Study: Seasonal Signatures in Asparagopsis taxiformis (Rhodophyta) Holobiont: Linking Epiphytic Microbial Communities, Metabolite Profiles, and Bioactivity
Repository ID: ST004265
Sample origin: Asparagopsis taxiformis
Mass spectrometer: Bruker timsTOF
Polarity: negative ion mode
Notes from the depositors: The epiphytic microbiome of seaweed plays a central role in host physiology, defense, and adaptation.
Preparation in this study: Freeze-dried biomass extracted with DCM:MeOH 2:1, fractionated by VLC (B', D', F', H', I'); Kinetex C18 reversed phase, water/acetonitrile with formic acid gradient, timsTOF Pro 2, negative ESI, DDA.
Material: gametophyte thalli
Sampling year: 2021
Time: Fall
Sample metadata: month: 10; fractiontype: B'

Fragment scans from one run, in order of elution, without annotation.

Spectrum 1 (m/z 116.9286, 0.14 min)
116.9282: 100

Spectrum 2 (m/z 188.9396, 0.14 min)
126.9053: 100

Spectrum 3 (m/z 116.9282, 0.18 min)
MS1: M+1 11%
100.9258: 88
116.9292: 100

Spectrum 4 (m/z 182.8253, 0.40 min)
181.8431: 100
182.8241: 88

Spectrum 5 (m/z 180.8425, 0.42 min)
100.9253: 83
180.8412: 100

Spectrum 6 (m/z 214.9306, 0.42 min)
100.9892: 100

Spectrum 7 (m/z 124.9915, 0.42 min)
124.9899: 100

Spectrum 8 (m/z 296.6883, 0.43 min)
296.6875: 100

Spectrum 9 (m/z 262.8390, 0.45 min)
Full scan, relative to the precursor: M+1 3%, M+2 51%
126.9046: 35
126.9084: 38
180.8277: 100
220.8291: 41

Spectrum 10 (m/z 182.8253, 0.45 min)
111.0086: 5
182.8254: 100

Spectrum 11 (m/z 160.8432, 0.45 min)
160.8433: 100

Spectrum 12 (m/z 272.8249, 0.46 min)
158.8441: 98
160.8452: 37
175.8704: 100
177.8718: 49
190.8970: 31

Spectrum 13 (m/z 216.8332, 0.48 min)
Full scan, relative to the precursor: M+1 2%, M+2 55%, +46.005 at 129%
172.8431: 100
174.8410: 8

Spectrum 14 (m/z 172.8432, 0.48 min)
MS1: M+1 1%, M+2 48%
107.9987: 3
128.8940: 31
129.6388: 4
156.6714: 2
172.8431: 100

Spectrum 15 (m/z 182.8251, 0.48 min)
182.8245: 100

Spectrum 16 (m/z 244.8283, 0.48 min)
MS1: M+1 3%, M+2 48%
124.0081: 9
172.8431: 100
174.8424: 12
226.1533: 10

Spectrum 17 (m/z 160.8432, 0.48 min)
143.9550: 100

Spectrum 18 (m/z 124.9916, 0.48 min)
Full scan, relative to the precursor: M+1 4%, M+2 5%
106.9809: 100
124.9924: 87

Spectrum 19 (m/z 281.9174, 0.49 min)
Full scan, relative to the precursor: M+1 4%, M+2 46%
124.9910: 12
160.9460: 11
174.8402: 100
179.0363: 13
199.9940: 13

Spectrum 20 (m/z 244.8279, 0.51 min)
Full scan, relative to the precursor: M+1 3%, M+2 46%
112.0052: 6
172.8431: 100
174.8419: 17
182.1623: 6
225.1519: 10

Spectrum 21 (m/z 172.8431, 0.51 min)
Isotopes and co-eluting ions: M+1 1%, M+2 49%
122.8179: 1
128.8939: 31
172.8430: 100

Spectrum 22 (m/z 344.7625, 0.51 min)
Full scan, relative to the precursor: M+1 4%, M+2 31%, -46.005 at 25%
126.9054: 100
170.8450: 42
180.8268: 52
182.8250: 50
216.8326: 24
220.8317: 30
237.8272: 42
244.8275: 36
262.8376: 51
264.8358: 40

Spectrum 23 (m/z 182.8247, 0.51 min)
181.8409: 44
182.8242: 100

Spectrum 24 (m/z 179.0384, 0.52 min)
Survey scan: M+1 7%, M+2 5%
113.4701: 21
179.0389: 100

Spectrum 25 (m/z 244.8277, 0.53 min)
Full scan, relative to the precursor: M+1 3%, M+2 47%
116.9300: 20
172.8430: 100
226.1584: 20

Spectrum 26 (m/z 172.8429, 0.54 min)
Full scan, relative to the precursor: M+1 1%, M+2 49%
101.0984: 3
128.8931: 32
154.9489: 4
172.8433: 100

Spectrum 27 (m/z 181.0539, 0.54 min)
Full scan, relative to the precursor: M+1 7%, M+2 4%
118.0286: 20
137.0990: 19
181.0541: 100

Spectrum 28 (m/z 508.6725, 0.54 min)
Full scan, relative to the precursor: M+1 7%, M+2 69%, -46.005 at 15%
126.9032: 70
184.8238: 100
242.8314: 51
246.8253: 72

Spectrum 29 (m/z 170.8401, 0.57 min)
126.8938: 100

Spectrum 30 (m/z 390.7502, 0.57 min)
126.9050: 100

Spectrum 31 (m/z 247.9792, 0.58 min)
126.9056: 100
174.8405: 64

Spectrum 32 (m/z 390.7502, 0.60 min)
126.9049: 100

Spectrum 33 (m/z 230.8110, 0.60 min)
126.9057: 100

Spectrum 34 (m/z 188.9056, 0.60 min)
126.9051: 100

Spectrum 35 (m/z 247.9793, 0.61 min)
126.9056: 100

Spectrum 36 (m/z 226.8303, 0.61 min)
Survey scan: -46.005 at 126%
126.9047: 100
226.8329: 64

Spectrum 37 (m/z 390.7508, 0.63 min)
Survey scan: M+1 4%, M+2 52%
126.9049: 100

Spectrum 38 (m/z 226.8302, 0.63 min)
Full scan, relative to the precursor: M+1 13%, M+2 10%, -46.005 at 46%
100.9282: 45
126.9058: 100
226.8299: 85

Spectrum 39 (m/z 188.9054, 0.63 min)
126.9052: 100

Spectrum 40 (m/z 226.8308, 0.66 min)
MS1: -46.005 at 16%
126.9057: 54
226.8318: 100

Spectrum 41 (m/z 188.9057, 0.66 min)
126.9049: 100

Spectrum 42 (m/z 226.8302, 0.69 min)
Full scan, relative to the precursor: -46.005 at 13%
126.9036: 33
226.8280: 100

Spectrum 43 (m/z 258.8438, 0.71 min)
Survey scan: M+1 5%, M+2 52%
118.9131: 100
258.8450: 98

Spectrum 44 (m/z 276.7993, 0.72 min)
126.9051: 100
276.7998: 55

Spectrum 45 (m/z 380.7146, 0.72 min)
126.9051: 100
380.7143: 17

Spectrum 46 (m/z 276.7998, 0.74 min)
126.9050: 100
276.8000: 66

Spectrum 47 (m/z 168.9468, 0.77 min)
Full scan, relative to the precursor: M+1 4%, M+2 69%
168.9477: 100

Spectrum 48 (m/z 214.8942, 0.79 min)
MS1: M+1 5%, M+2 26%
170.8447: 100

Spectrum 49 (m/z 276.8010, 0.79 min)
126.9051: 100
276.7997: 57

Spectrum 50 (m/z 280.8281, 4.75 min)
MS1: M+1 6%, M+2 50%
116.9495: 100

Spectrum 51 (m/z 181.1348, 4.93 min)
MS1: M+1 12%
180.8424: 100

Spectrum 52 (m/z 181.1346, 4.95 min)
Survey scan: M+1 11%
180.8424: 100

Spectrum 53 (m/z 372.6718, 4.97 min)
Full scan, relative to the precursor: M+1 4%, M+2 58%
160.8428: 100

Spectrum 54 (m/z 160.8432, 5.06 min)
143.0905: 100

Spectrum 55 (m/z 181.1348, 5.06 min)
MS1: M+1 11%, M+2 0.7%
180.8403: 100

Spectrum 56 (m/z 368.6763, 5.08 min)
158.8441: 100

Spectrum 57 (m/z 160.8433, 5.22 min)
160.8464: 100

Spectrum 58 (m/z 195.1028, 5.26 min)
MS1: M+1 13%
116.9283: 100
124.0168: 98

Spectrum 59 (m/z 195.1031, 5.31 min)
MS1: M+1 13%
176.8969: 100

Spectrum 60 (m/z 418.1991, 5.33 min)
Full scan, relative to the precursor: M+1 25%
190.0995: 65
418.1977: 100
